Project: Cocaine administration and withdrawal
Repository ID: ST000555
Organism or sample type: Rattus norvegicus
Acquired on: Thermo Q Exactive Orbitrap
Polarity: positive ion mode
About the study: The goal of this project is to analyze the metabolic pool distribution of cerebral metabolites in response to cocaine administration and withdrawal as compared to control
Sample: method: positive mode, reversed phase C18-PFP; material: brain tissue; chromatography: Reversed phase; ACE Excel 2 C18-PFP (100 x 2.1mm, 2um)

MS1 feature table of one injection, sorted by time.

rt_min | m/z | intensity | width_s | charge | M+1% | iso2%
0.52 | 146.2 | 8.5e5 | 4 | - | - | -
0.54 | 164.8 | 5.4e5 | 4 | - | - | -
0.54 | 178.9 | 1.8e5 | 4 | - | - | -
0.55 | 232.8 | 2.1e5 | 3 | - | - | -
0.55 | 166.1 | 2.1e5 | 4 | - | - | -
0.55 | 234.8 | 2.0e5 | 3 | 1 | 24 | 21
0.55 | 121.1 | 1.9e5 | 4 | - | - | -
0.56 | 122.9 | 7.2e6 | 4 | 1 | 15 | 14
0.56 | 150.9 | 3.2e6 | 4 | 1 | 17 | 18
0.56 | 105.1 | 1.5e6 | 4 | 1 | 13 | -
0.56 | 218.8 | 1.4e6 | 4 | - | - | -
0.56 | 136.9 | 9.7e5 | 4 | - | - | -
0.56 | 166.9 | 4.9e5 | 4 | - | - | -
0.56 | 220.9 | 4.5e5 | 4 | 1 | 18 | -
0.56 | 119.1 | 3.6e5 | 4 | - | - | -
0.56 | 138.1 | 2.8e5 | 4 | - | - | -
0.56 | 149.1 | 1.6e5 | 4 | - | - | -
0.56 | 103.2 | 6.7e5 | 3 | - | - | -
0.56 | 138.9 | 5.4e5 | 4 | 1 | 5 | -
0.56 | 133.0 | 4.6e5 | 4 | 1 | 13 | 18
0.56 | 219.9 | 4.5e5 | 4 | - | - | -
0.56 | 89.3 | 2.1e5 | 3 | - | - | -
0.56 | 234.0 | 1.4e5 | 4 | - | - | -
0.58 | 147.1 | 2.4e6 | 2 | 1 | 8 | -
0.61 | 494.8 | 2.2e5 | 2 | 1 | 18 | 24
0.61 | 259.0 | 2.2e5 | 2 | - | - | -
0.61 | 326.8 | 1.6e5 | 2 | - | - | -
0.61 | 562.7 | 1.5e5 | 2 | - | - | -
0.61 | 242.9 | 1.5e5 | 2 | - | - | -
0.61 | 358.8 | 1.4e5 | 2 | - | - | -
0.61 | 290.9 | 1.4e5 | 2 | - | - | -
0.62 | 107.1 | 5.4e5 | 3 | - | - | -
0.62 | 168.9 | 5.2e5 | 3 | - | - | -
0.62 | 191.0 | 4.9e5 | 2 | - | - | -
0.62 | 207.0 | 2.9e5 | 2 | - | - | -
0.62 | 342.8 | 2.3e5 | 2 | - | - | -
0.62 | 274.9 | 2.3e5 | 2 | - | - | -
0.62 | 426.7 | 1.6e5 | 2 | - | - | -
0.63 | 213.1 | 5.6e5 | 1 | - | - | -
0.63 | 194.1 | 3.7e5 | 3 | - | - | -
0.63 | 197.2 | 2.3e5 | 1 | - | - | -
0.63 | 178.2 | 1.5e5 | 3 | - | - | -
0.63 | 175.2 | 9.2e6 | 1 | 1 | 8 | 1
0.63 | 156.1 | 2.2e6 | 1 | 1 | 9 | 1
0.63 | 222.1 | 8.5e5 | 1 | 1 | 8 | 12
0.63 | 206.1 | 4.1e5 | 1 | - | - | -
0.63 | 164.1 | 3.3e5 | 1 | - | - | -
0.63 | 180.0 | 1.4e5 | 2 | - | - | -
0.64 | 104.2 | 1.3e6 | 1 | - | - | -
0.64 | 106.1 | 1.1e6 | 1 | - | - | -
0.64 | 142.1 | 4.4e5 | 2 | 1 | 13 | -
0.64 | 329.8 | 4.3e5 | 2 | - | - | -
0.64 | 133.2 | 3.9e5 | 1 | - | - | -
0.65 | 184.1 | 1.1e7 | 2 | 1 | 6 | -
0.65 | 90.1 | 8.0e6 | 2 | 1 | 4 | -
0.65 | 367.1 | 9.8e5 | 1 | 1 | 14 | -
0.65 | 292.8 | 2.9e5 | 2 | 1 | 14 | -
0.65 | 324.9 | 2.7e5 | 1 | - | - | -
0.65 | 398.9 | 2.3e5 | 2 | 1 | 16 | -
0.65 | 126.2 | 2.3e5 | 1 | - | - | -
0.65 | 215.1 | 1.7e5 | 2 | - | - | -
0.65 | 134.2 | 1.5e5 | 1 | - | - | -
0.65 | 147.1 | 9.0e6 | 2 | - | - | -
0.65 | 216.1 | 5.2e5 | 3 | 1 | 12 | -
0.65 | 130.1 | 2.3e5 | 2 | - | - | -
0.66 | 120.2 | 1.9e6 | 2 | - | - | -
0.66 | 132.2 | 2.5e5 | 2 | - | - | -
0.66 | 277.1 | 2.0e5 | 2 | - | - | -
0.66 | 148.1 | 6.0e6 | 2 | 1 | 6 | 1
0.66 | 162.2 | 5.2e6 | 2 | 1 | 10 | -
0.66 | 258.2 | 4.1e6 | 2 | 1 | 10 | 2
0.66 | 299.9 | 1.6e5 | 2 | - | - | -
0.67 | 334.8 | 4.7e5 | 3 | 1 | 10 | -
0.67 | 306.9 | 2.2e5 | 2 | - | - | -
0.68 | 198.1 | 8.0e5 | 3 | 1 | 10 | -
0.68 | 350.0 | 2.8e5 | 3 | 1 | 16 | 19
0.68 | 357.0 | 2.3e5 | 2 | 1 | 19 | -
0.68 | 327.7 | 1.9e5 | 3 | - | - | -
0.68 | 170.1 | 5.9e5 | 3 | 1 | 10 | 4
0.68 | 205.2 | 5.2e5 | 3 | 1 | 11 | -
0.68 | 169.2 | 4.6e5 | 2 | - | - | -
0.68 | 121.2 | 3.6e5 | 2 | 1 | 7 | -
0.68 | 248.1 | 2.5e5 | 2 | 1 | 9 | 6
0.68 | 241.1 | 1.7e5 | 2 | 1 | 14 | -
0.69 | 166.1 | 1.7e6 | 2 | 1 | 8 | 6
0.69 | 286.0 | 9.3e5 | 2 | 1 | 9 | -
0.69 | 278.9 | 8.1e5 | 2 | 1 | 10 | -
0.69 | 285.2 | 2.3e5 | 2 | - | - | -
0.70 | 309.1 | 3.6e5 | 3 | - | - | -
0.70 | 99.1 | 1.7e5 | 2 | - | - | -
0.71 | 146.2 | 9.4e5 | 2 | - | - | -
0.71 | 440.9 | 4.4e5 | 2 | 1 | 17 | 6
0.71 | 782.7 | 3.7e5 | 2 | 1 | 25 | 9
0.71 | 173.1 | 3.2e5 | 3 | - | - | -
0.71 | 222.1 | 3.1e5 | 5 | 1 | 19 | -
0.71 | 191.1 | 3.0e5 | 2 | - | - | -
0.71 | 310.1 | 2.9e5 | 2 | 1 | 16 | -
0.71 | 514.9 | 2.5e5 | 2 | 1 | 17 | -
0.71 | 282.1 | 1.7e5 | 2 | 1 | 17 | -
0.72 | 684.8 | 1.1e6 | 2 | 1 | 21 | 9
